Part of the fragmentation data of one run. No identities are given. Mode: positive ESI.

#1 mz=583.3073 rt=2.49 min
strong (>30%): 84.082 87.044 89.061 133.088 144.082 266.117 422.201 496.239 525.289 567.297 568.304 581.301
medium (5-30%): 86.096 164.966 232.977 331.172 337.062 377.113 381.133 397.243 423.712 558.019

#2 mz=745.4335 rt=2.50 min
strong (>30%): 217.099 384.156 506.150 535.624 667.293 729.300 742.284 743.341

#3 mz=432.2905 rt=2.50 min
strong (>30%): 89.061 133.088 164.989 179.003 194.998
medium (5-30%): 70.066 91.023 103.040 120.078 129.105 139.053 180.981 196.988 197.011 199.097 214.988 231.021 249.087 266.111 285.096 315.136 417.152

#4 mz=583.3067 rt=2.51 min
strong (>30%): 583.300
medium (5-30%): 89.060 133.088 525.286 567.305
weak (<5%): 102.092 134.090 192.135 233.933 288.041 307.100 341.191 364.988 432.499 455.985 539.239 549.270 568.302 575.839 581.294

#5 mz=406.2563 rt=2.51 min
strong (>30%): 89.061 102.067 133.089 229.056 247.069 391.196
medium (5-30%): 80.054 124.083 130.087 131.071 172.053 219.074 263.063 265.087 266.079 273.004 283.035 283.091 286.121 331.174 349.106 403.710

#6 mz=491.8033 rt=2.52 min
strong (>30%): 89.061 133.087 177.113
medium (5-30%): 87.045 102.068 103.041 110.073 131.072 144.080 146.095 155.100 166.089 175.099 178.117 188.104 191.095 265.167 279.150 408.175 451.222 456.204 473.256

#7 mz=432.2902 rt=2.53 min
strong (>30%): 89.061 133.087 164.990 194.997
medium (5-30%): 70.068 87.045 90.067 110.073 120.082 165.088 177.111 179.005 196.975 197.012 198.015 199.005 210.992 213.012 214.985 233.074 249.086 268.005

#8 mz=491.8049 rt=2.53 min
strong (>30%): 87.046 89.060 102.068 103.039 133.087 166.091 177.113
medium (5-30%): 90.065 117.092 131.072 134.090 144.078 188.105 191.091 210.124 219.134 221.143 235.119 265.170 279.149 397.251 490.256

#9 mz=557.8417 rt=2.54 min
strong (>30%): 89.060 133.088 177.113 188.105 221.140 555.266
medium (5-30%): 80.052 86.098 87.046 124.081 144.077 166.093 243.151 265.168 298.101 322.165 331.199 344.125 416.740 524.267 534.257 556.273

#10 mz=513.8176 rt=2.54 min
strong (>30%): 89.060 133.087 166.094 177.113 495.276 511.233
medium (5-30%): 103.040 144.077 146.096 147.069 169.100 188.105 221.139 222.148 235.123 254.150 300.150 316.183 413.156 493.232 512.223 512.281

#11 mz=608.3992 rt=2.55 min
strong (>30%): 89.061 133.088 177.113 604.841
medium (5-30%): 87.044 129.104 157.056 201.124 277.095 294.130 382.199 454.055 471.370 496.003 539.266 555.730 605.348 605.843

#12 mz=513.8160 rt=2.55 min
strong (>30%): 89.061 133.088 144.079 166.092 177.115 511.237 512.244
medium (5-30%): 87.046 102.068 103.040 124.083 134.091 146.097 155.099 250.164 288.131 349.043 427.124 431.165 455.140 494.276 495.282

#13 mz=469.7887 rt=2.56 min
strong (>30%): 89.061 133.088
medium (5-30%): 70.065 87.045 102.075 124.086 134.091 144.076 146.098 166.093 177.115 221.141 239.125 305.157 308.221 367.092 444.139 445.157 449.201 467.208 467.251 468.239

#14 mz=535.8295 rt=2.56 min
strong (>30%): 89.061 133.086 177.113
medium (5-30%): 87.045 103.040 131.072 147.066 151.068 166.093 175.094 178.115 188.108 195.095 201.110 217.107 221.139 232.133 233.129 251.155 408.158 483.284 499.280

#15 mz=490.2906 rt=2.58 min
strong (>30%): 89.061 103.042 133.086 177.114
medium (5-30%): 80.055 87.043 124.083 131.070 144.080 147.069 166.092 191.093 195.094 199.092 201.127 210.120 217.108 221.141 239.122 263.127 390.141 435.220

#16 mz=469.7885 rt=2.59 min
strong (>30%): 89.062 133.088 177.114
medium (5-30%): 73.029 90.063 102.068 124.080 144.079 146.096 166.091 169.098 205.105 210.122 232.130 249.115 261.080 277.091 307.217 427.137 449.203 467.217 467.250

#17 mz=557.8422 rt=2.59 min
strong (>30%): 89.061 133.087 144.079 166.092 177.115 555.262
medium (5-30%): 87.046 110.060 146.097 155.102 178.118 188.103 195.094 199.127 221.142 232.132 265.166 346.191 413.203 479.264 549.323 556.266

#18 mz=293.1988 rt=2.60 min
strong (>30%): 102.093 123.119 145.052 202.110
medium (5-30%): 81.070 84.082 101.024 123.012 124.122 128.108 139.007 155.003 162.079 193.142 203.115 228.125
weak (<5%): 99.046 103.097 122.015 152.999 157.020 233.069

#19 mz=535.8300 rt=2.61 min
strong (>30%): 89.061 133.089 177.114
medium (5-30%): 73.031 87.048 103.041 119.070 124.083 144.078 146.096 166.090 168.108 188.106 221.142 231.104 240.144 254.144 279.149 501.259 517.287 527.325 534.282

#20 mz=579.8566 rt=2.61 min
strong (>30%): 89.061 133.088 144.079 177.115
medium (5-30%): 86.098 87.046 102.071 103.040 131.072 146.097 155.103 157.087 166.094 175.099 192.106 199.129 221.139 283.182 527.316 561.318 577.165 578.342

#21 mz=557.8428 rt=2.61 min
strong (>30%): 133.088 144.079 166.093 177.115 188.106
medium (5-30%): 87.048 89.061 102.070 103.042 124.082 138.057 146.094 191.093 199.128 210.121 221.144 232.134 235.117 254.142 306.157 309.190 555.261

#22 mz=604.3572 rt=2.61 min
strong (>30%): 89.060 133.088 177.115 591.362
medium (5-30%): 87.044 117.091 136.079 144.080 166.093 178.118 210.117 221.143 232.132 236.123 254.147 265.170 285.157 379.164 455.696 601.339 601.860 602.353

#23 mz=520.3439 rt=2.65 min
strong (>30%): 89.061 133.088 177.113
medium (5-30%): 86.098 87.044 90.064 102.067 103.041 126.057 129.101 131.073 147.068 175.099 191.094 221.143 305.025 366.169 383.171 503.302 517.294 517.796 518.303

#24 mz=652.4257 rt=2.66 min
strong (>30%): 89.061 133.088 177.116 648.862
medium (5-30%): 84.931 86.098 87.045 115.074 175.100 186.076 204.092 217.110 227.077 261.137 314.177 390.707 435.204 475.158 618.331 635.391 649.363 649.874

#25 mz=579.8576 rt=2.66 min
strong (>30%): 89.061 133.087 177.114
medium (5-30%): 87.046 90.066 103.040 117.093 124.084 131.072 144.077 166.090 188.105 191.102 199.128 210.117 215.143 221.141 235.120 252.167 323.103 561.338 578.331

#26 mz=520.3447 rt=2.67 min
strong (>30%): 89.061 133.088 177.115
medium (5-30%): 72.082 73.029 84.080 87.046 103.043 110.071 121.087 134.092 144.075 174.056 178.118 221.142 235.119 244.136 245.066 333.076 503.310 517.289 517.798

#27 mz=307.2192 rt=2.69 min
strong (>30%): 121.016 137.011
medium (5-30%): 118.999 122.017 123.014 138.012 139.006 153.006 155.023 156.999 171.017
weak (<5%): 75.026 98.977 104.983 122.995 138.989 144.984 154.007 154.998 156.022 162.992 205.113

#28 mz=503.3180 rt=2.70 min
strong (>30%): 89.061 133.089
medium (5-30%): 70.067 72.085 73.028 86.060 115.089 129.103 134.092 143.082 144.078 155.101 166.089 177.113 207.055 209.058 239.108 349.134 360.121 379.178 437.241 501.268

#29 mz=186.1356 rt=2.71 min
strong (>30%): 61.011
medium (5-30%): 62.011 75.028 79.021 87.026 99.064 114.953
weak (<5%): 58.997 59.033 84.961 91.055 115.063 116.939 118.946 132.963 168.100

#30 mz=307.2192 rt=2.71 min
strong (>30%): 121.016 137.011 153.005
medium (5-30%): 98.977 104.983 119.000 122.016 138.012 139.009 154.005 155.021 156.998 171.018
weak (<5%): 75.026 93.038 105.984 121.102 122.992 123.013 205.113 223.118 225.094

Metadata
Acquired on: maXis
Sample: run type: blank
Title: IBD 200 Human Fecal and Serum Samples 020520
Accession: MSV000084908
